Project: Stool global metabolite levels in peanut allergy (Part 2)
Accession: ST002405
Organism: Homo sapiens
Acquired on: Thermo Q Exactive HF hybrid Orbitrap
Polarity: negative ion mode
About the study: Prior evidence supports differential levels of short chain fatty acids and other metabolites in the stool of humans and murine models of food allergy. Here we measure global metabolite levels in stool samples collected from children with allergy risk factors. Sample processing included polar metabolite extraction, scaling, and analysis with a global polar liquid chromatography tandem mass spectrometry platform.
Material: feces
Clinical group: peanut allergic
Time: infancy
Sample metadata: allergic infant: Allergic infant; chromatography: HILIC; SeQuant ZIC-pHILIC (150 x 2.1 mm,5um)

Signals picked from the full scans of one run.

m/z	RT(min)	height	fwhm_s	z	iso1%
101.041	4.01	6.5e4	15	-	-
208.061	4.01	6.1e4	18	-	-
167.985	4.01	5.8e4	11	-	-
93.018	4.01	5.0e4	11	-	-
357.214	4.01	4.9e4	7	-	-
262.128	4.01	4.3e4	15	-	-
131.085	4.01	4.2e4	13	-	-
165.941	4.03	2.2e5	8	-	-
91.022	4.03	1.5e5	7	-	-
85.065	4.03	1.5e5	11	-	-
166.957	4.03	9.1e4	21	-	-
92.021	4.03	7.8e4	15	-	-
215.140	4.03	7.6e4	39	-	-
126.001	4.03	7.0e4	32	-	-
171.154	4.03	6.2e4	14	-	-
188.939	4.03	5.7e4	6	-	-
98.024	4.03	5.6e4	26	-	-
231.066	4.03	5.0e4	6	-	-
80.964	4.03	4.7e4	9	-	-
181.974	4.03	4.3e4	13	-	-
91.039	4.03	4.1e4	11	-	-
132.101	4.03	4.0e4	15	-	-
171.138	4.06	9.2e4	45	-	-
194.082	4.06	7.2e4	20	-	-
234.077	4.06	5.2e4	14	-	-
115.017	4.06	5.1e4	26	-	-
167.101	4.06	5.1e4	7	-	-
103.998	4.06	5.0e4	20	-	-
169.991	4.06	4.9e4	22	-	-
174.059	4.06	4.7e4	26	-	-
147.012	4.06	4.3e4	10	-	-
101.023	4.06	3.9e4	7	-	-
378.173	4.08	9.3e4	15	-	-
90.970	4.08	8.9e4	48	-	-
209.045	4.08	7.3e4	34	-	-
106.040	4.08	5.6e4	15	-	-
189.096	4.08	5.2e4	15	-	-
263.068	4.08	4.2e4	10	-	-
173.045	4.08	4.2e4	18	-	-
244.614	4.08	4.2e4	11	-	-
102.063	4.10	1.2e5	19	-	-
216.033	4.10	8.2e4	33	-	-
184.967	4.10	4.5e4	10	-	-
101.078	4.12	6.3e4	17	-	-
88.039	4.12	5.9e4	52	-	-
370.187	4.12	4.7e4	8	-	-
181.019	4.12	4.6e4	8	-	-
91.054	4.12	4.0e4	28	-	-
147.066	4.17	2.6e5	27	-	-
99.044	4.17	2.0e5	31	-	-
194.049	4.17	8.7e4	34	-	-
116.071	4.17	7.9e4	15	-	-
344.189	4.17	7.8e4	17	-	-
206.128	4.17	6.6e4	9	-	-
301.110	4.17	5.8e4	8	-	-
138.055	4.17	5.3e4	19	-	-
122.967	4.17	4.4e4	36	-	-
263.104	4.19	3.0e5	60	-	-
204.072	4.19	1.9e5	16	-	-
165.092	4.19	1.4e5	7	-	-
281.249	4.19	4.5e4	21	-	-
167.101	4.21	1.0e5	23	-	-
152.038	4.21	9.5e4	12	-	-
240.101	4.21	8.1e4	24	-	-
109.029	4.21	6.2e4	7	-	-
204.177	4.23	1.7e5	8	-	-
129.055	4.23	9.5e4	55	-	-
116.043	4.23	8.0e4	14	-	-
101.042	4.23	7.3e4	19	-	-
233.155	4.23	5.1e4	21	-	-
115.062	4.23	4.4e4	11	-	-
395.186	4.23	4.0e4	20	-	-
80.964	4.23	4.0e4	18	-	-
96.969	4.26	9.5e4	38	-	-
134.046	4.26	4.6e4	13	-	-
205.121	4.26	3.9e4	7	-	-
178.050	4.28	3.1e5	43	-	-
242.609	4.28	7.7e4	11	-	-
270.096	4.28	7.1e4	23	-	-
98.948	4.28	5.4e4	9	-	-
158.924	4.28	5.3e4	13	-	-
211.083	4.28	5.2e4	34	-	-
126.001	4.28	4.7e4	15	-	-
199.951	4.31	7.7e4	11	-	-
101.078	4.31	6.6e4	32	-	-
264.107	4.31	4.4e4	33	-	-
132.048	4.33	2.1e5	27	-	-
206.128	4.33	8.0e4	15	-	-
103.998	4.33	5.0e4	56	-	-
145.050	4.35	3.0e5	22	-	-
204.070	4.35	1.7e5	10	-	-
226.106	4.35	1.3e5	28	-	-
161.082	4.35	1.3e5	23	-	-
144.045	4.35	1.0e5	35	-	-
268.123	4.35	8.3e4	20	-	-
111.019	4.35	6.2e4	13	-	-
169.991	4.35	5.2e4	16	-	-
152.038	4.35	5.1e4	12	-	-
204.176	4.37	1.8e5	13	-	-
201.124	4.37	5.6e4	23	-	-
221.084	4.37	4.1e4	12	-	-
117.077	4.39	1.9e5	6	-	-
102.063	4.39	1.0e5	13	-	-
73.028	4.39	9.9e4	47	-	-
119.059	4.39	5.8e4	9	-	-
106.040	4.41	8.4e4	17	-	-
222.593	4.41	6.9e4	37	-	-
316.188	4.41	6.2e4	56	-	-
204.072	4.43	1.2e5	9	-	-
192.981	4.43	1.2e5	17	-	-
146.024	4.43	7.5e4	39	-	-
151.023	4.43	7.5e4	25	-	-
99.044	4.43	7.2e4	8	-	-
171.066	4.43	5.7e4	35	-	-
153.066	4.43	5.2e4	27	-	-
164.038	4.43	4.2e4	19	-	-
554.341	4.43	4.0e4	20	-	-
188.939	4.43	3.9e4	14	-	-
162.902	4.45	2.5e5	12	-	-
116.071	4.45	1.1e5	35	-	-
374.163	4.45	9.0e4	25	1	22
135.044	4.45	6.4e4	19	-	-
217.017	4.45	5.0e4	17	-	-
98.024	4.45	5.0e4	21	-	-
225.077	4.45	4.1e4	21	-	-
164.899	4.48	1.3e5	15	-	-
196.405	4.48	6.0e4	32	-	-
159.085	4.50	6.2e4	20	-	-
161.009	4.50	3.9e4	21	-	-
95.979	4.52	4.9e4	31	-	-
148.040	4.54	5.2e4	20	-	-
269.046	4.57	6.8e4	27	-	-
245.093	4.57	5.8e4	34	-	-
300.350	4.59	1.5e5	7	-	-
116.934	4.59	1.3e5	15	-	-
144.045	4.59	1.0e5	25	-	-
271.626	4.59	7.5e4	24	-	-
254.073	4.59	5.6e4	17	-	-
293.919	4.59	5.0e4	12	-	-
162.048	4.61	1.8e5	39	1	18
116.755	4.61	5.1e4	12	-	-
295.917	4.61	4.9e4	12	-	-
117.356	4.61	4.8e4	26	-	-
123.901	4.63	1.5e5	11	-	-
323.044	4.63	1.5e5	30	-	-
130.087	4.63	1.1e5	31	-	-
116.071	4.63	1.0e5	23	-	-
115.076	4.63	1.0e5	34	-	-
122.032	4.63	5.9e4	14	-	-
171.138	4.63	5.9e4	27	-	-
343.199	4.63	5.0e4	52	-	-
394.260	4.63	4.2e4	18	-	-
166.054	4.66	2.7e5	21	-	-
87.044	4.66	1.6e5	50	-	-
119.059	4.66	1.4e5	25	-	-
125.060	4.66	8.4e4	24	-	-
166.957	4.66	6.4e4	60	-	-
105.935	4.66	5.8e4	17	-	-
286.076	4.66	5.3e4	13	-	-
125.898	4.66	4.8e4	21	-	-
123.901	4.68	2.0e5	14	-	-
255.233	4.68	1.6e5	144	-	-
126.055	4.68	7.6e4	17	-	-
96.969	4.68	6.4e4	25	-	-
212.038	4.68	5.2e4	18	-	-
115.076	4.70	9.2e4	14	-	-
287.094	4.70	5.5e4	21	-	-
194.868	4.70	5.1e4	9	-	-
125.900	4.70	4.7e4	17	-	-
344.654	4.70	4.5e4	23	-	-
98.024	4.70	4.0e4	27	-	-
93.018	4.70	3.9e4	17	-	-
131.034	4.72	9.2e4	4	-	-
389.151	4.72	8.9e4	35	-	-
613.360	4.72	7.2e4	22	1	37
325.065	4.72	6.7e4	20	-	-
151.039	4.72	6.7e4	20	-	-
105.935	4.72	6.7e4	11	-	-
171.066	4.72	5.7e4	18	-	-
171.113	4.72	5.2e4	24	-	-
227.997	4.72	4.3e4	15	-	-
181.050	4.75	2.2e5	37	1	6
381.228	4.75	1.1e5	34	-	-
535.124	4.75	1.1e5	18	1	30
295.029	4.75	1.1e5	25	-	-
202.071	4.75	7.9e4	21	-	-
243.105	4.75	6.3e4	21	-	-
132.074	4.75	5.4e4	22	-	-
202.128	4.75	5.4e4	17	-	-
277.060	4.75	5.3e4	11	-	-
303.170	4.75	4.6e4	19	-	-
235.109	4.75	4.5e4	18	-	-
150.031	4.75	4.3e4	6	-	-
176.071	4.75	4.1e4	9	-	-
127.051	4.75	4.0e4	25	-	-
93.000	4.77	4.9e4	6	-	-
92.021	4.77	4.7e4	16	-	-
91.039	4.77	3.9e4	18	-	-
126.038	4.80	1.6e5	26	-	-
511.285	4.80	5.1e4	19	-	-
146.027	4.80	5.1e4	13	-	-
95.024	4.83	9.3e4	10	-	-
142.050	4.83	5.8e4	17	-	-
152.986	4.83	5.4e4	10	-	-
106.040	4.85	1.2e5	8	-	-
113.024	4.85	1.0e5	20	-	-
95.024	4.85	8.3e4	16	-	-
125.009	4.85	7.7e4	20	-	-
85.028	4.85	5.0e4	6	-	-
425.282	4.85	3.9e4	13	-	-
215.078	4.87	2.2e5	23	-	-
83.013	4.87	1.6e5	22	-	-
153.079	4.87	1.5e5	12	-	-
126.055	4.87	1.1e5	25	-	-
446.124	4.87	1.0e5	18	1	12
175.061	4.87	1.0e5	52	-	-
229.582	4.87	8.5e4	66	-	-
159.085	4.87	8.5e4	28	-	-
276.145	4.87	8.5e4	51	-	-
150.001	4.87	8.3e4	23	-	-
272.162	4.87	5.9e4	40	-	-
173.045	4.87	5.2e4	12	-	-
143.034	4.87	4.6e4	8	-	-
154.086	4.87	4.5e4	5	-	-
87.029	4.90	1.5e5	8	-	-
126.038	4.90	1.3e5	13	-	-
174.064	4.90	8.5e4	23	-	-
96.969	4.90	6.7e4	16	-	-
556.134	4.90	4.8e4	14	-	-
87.058	4.92	2.1e5	7	-	-
131.034	4.92	1.4e5	22	-	-
176.038	4.92	9.0e4	20	-	-
119.060	4.92	7.1e4	7	-	-
87.007	4.92	4.4e4	20	-	-
174.022	4.92	4.3e4	21	-	-
152.117	4.94	2.4e5	11	1	4
216.033	4.94	1.7e5	20	-	-
138.055	4.94	6.8e4	11	-	-
228.143	4.94	6.3e4	64	-	-
279.135	4.94	5.3e4	26	-	-
132.074	4.94	4.5e4	20	-	-
295.038	4.94	4.5e4	24	-	-
201.124	4.96	3.1e5	41	-	-
213.124	4.96	2.4e5	76	-	-
262.112	4.96	2.1e5	61	-	-
204.069	4.96	1.3e5	25	-	-
146.028	4.96	1.2e5	9	-	-
130.087	4.96	9.2e4	34	-	-
142.050	4.96	9.2e4	25	-	-
247.076	4.96	7.3e4	40	-	-
215.103	4.96	7.3e4	45	-	-
300.135	4.96	7.0e4	21	-	-
179.038	4.96	6.7e4	27	-	-
125.010	4.96	6.3e4	11	-	-
151.040	4.96	5.7e4	17	-	-
125.060	4.96	5.5e4	13	-	-
389.653	4.96	5.3e4	28	-	-
122.967	4.96	4.2e4	10	-	-
202.108	4.96	4.1e4	26	-	-
153.066	4.99	1.6e5	43	-	-
133.050	4.99	1.6e5	8	-	-
160.061	4.99	1.1e5	21	-	-
263.052	4.99	9.6e4	19	-	-
194.045	4.99	9.0e4	23	-	-
300.352	4.99	6.3e4	14	-	-
261.578	4.99	5.9e4	7	-	-
102.055	4.99	5.2e4	13	-	-
298.070	4.99	4.9e4	20	-	-
200.056	5.02	1.9e5	21	1	14
151.051	5.02	1.6e5	18	-	-
179.035	5.02	8.8e4	21	-	-
302.172	5.02	6.0e4	46	-	-
143.034	5.02	5.2e4	14	-	-
87.058	5.04	3.0e5	4	-	-
73.028	5.04	2.1e5	35	-	-
152.115	5.04	1.5e5	8	-	-
121.029	5.04	1.4e5	11	-	-
219.087	5.04	1.1e5	73	-	-
195.066	5.04	9.7e4	35	-	-
101.060	5.04	9.2e4	26	-	-
115.076	5.04	7.8e4	25	-	-
171.139	5.04	5.4e4	11	-	-
224.013	5.04	4.0e4	20	-	-
115.039	5.06	1.1e5	25	-	-
116.071	5.06	6.4e4	10	-	-
235.082	5.06	6.3e4	29	-	-
159.066	5.06	4.6e4	5	-	-
174.023	5.06	4.4e4	21	-	-
220.061	5.08	3.1e5	30	1	12
247.544	5.08	1.8e5	46	-	-
131.034	5.08	7.8e4	8	-	-
167.979	5.08	4.2e4	11	-	-
262.093	5.11	2.3e5	29	-	-
146.028	5.11	1.9e5	14	-	-
202.072	5.11	1.1e5	28	-	-
336.657	5.11	9.4e4	19	2	36
181.050	5.11	7.6e4	16	-	-
457.095	5.11	5.9e4	14	-	-
174.986	5.11	5.1e4	13	-	-
171.113	5.11	4.6e4	32	-	-
80.964	5.11	4.4e4	36	-	-
87.052	5.11	3.9e4	8	-	-
172.109	5.13	1.1e5	21	-	-
126.055	5.16	1.1e5	7	-	-
129.055	5.16	6.9e4	14	-	-
299.104	5.18	1.2e5	22	1	26
178.000	5.18	1.1e5	22	-	-
159.029	5.18	9.9e4	53	-	-
165.041	5.18	6.2e4	19	-	-
159.066	5.18	5.9e4	16	-	-
178.046	5.18	4.5e4	14	-	-
143.107	5.20	1.1e5	12	-	-
83.013	5.20	4.9e4	9	-	-
174.076	5.20	4.4e4	19	-	-
128.035	5.20	4.3e4	22	-	-
90.970	5.22	8.8e4	67	-	-
248.045	5.22	5.0e4	11	-	-
115.039	5.24	1.0e5	8	-	-
244.112	5.24	9.1e4	43	2	28
106.040	5.24	6.3e4	10	-	-
184.061	5.26	1.5e5	39	-	-
142.051	5.26	9.7e4	24	-	-
147.034	5.26	7.4e4	12	-	-
165.041	5.26	6.5e4	15	-	-
240.035	5.26	6.3e4	11	-	-
251.012	5.26	4.5e4	32	-	-
227.997	5.29	3.1e5	19	1	9
180.033	5.29	2.2e5	29	-	-
399.188	5.29	8.6e4	55	1	22
241.976	5.29	6.7e4	19	-	-
191.056	5.29	5.3e4	18	-	-
281.089	5.29	4.1e4	25	-	-
138.055	5.31	1.3e5	34	-	-
134.046	5.31	6.2e4	20	-	-
99.044	5.31	5.1e4	26	-	-
193.061	5.33	1.5e5	31	-	-
121.029	5.33	1.3e5	15	-	-
95.979	5.33	4.7e4	13	-	-
87.030	5.36	3.1e5	7	-	-
129.055	5.36	6.5e4	20	-	-
110.998	5.36	4.9e4	9	-	-
231.135	5.38	2.7e5	47	1	12
144.066	5.38	2.0e5	36	-	-
112.022	5.38	9.4e4	7	-	-
111.040	5.38	9.0e4	10	-	-
116.071	5.38	8.0e4	15	-	-
139.003	5.38	4.5e4	16	-	-
162.005	5.38	4.3e4	25	-	-
129.091	5.38	4.0e4	7	-	-
282.147	5.38	3.9e4	11	-	-
177.040	5.40	1.0e5	15	-	-
159.066	5.40	9.9e4	14	-	-
126.055	5.40	9.4e4	26	-	-
467.167	5.40	8.3e4	17	-	-
85.028	5.40	7.8e4	46	-	-
335.649	5.40	4.7e4	42	-	-
364.160	5.40	4.7e4	29	-	-
382.114	5.40	4.7e4	13	-	-
201.124	5.42	1.5e5	8	-	-
261.088	5.42	6.1e4	34	-	-
114.935	5.42	5.8e4	24	-	-
103.998	5.42	4.9e4	66	-	-
263.044	5.42	4.6e4	15	-	-
328.151	5.42	4.3e4	22	-	-
237.124	5.42	4.0e4	15	-	-
123.027	5.44	3.1e5	25	-	-
145.050	5.44	3.0e5	29	-	-
130.087	5.44	8.6e4	22	-	-
362.066	5.44	8.1e4	14	-	-
88.039	5.44	6.3e4	14	-	-
92.021	5.44	5.9e4	20	-	-
113.024	5.44	5.6e4	29	-	-
143.034	5.44	5.1e4	18	-	-
404.113	5.44	4.7e4	13	-	-
250.094	5.44	4.6e4	26	-	-
131.043	5.44	4.4e4	18	-	-
149.070	5.44	4.4e4	11	-	-
185.129	5.44	4.4e4	14	-	-
266.041	5.44	4.2e4	25	-	-
277.086	5.47	1.7e5	36	-	-
116.049	5.47	1.2e5	8	-	-
121.999	5.47	1.2e5	16	-	-
153.066	5.47	1.1e5	18	-	-
101.060	5.47	9.8e4	33	-	-
147.033	5.47	8.3e4	25	-	-
246.007	5.47	6.8e4	11	-	-
118.058	5.47	4.7e4	10	-	-
191.056	5.47	4.3e4	7	-	-
568.320	5.47	4.2e4	11	-	-
112.022	5.49	1.6e5	8	-	-
121.029	5.49	1.1e5	10	-	-
288.156	5.49	1.0e5	53	-	-
215.011	5.49	9.3e4	19	-	-
311.049	5.49	8.9e4	19	-	-
258.048	5.49	8.2e4	17	-	-
227.038	5.49	8.1e4	20	-	-
178.046	5.49	8.0e4	17	-	-
159.066	5.49	7.2e4	13	-	-
235.170	5.49	6.3e4	14	-	-
233.154	5.49	5.8e4	7	-	-
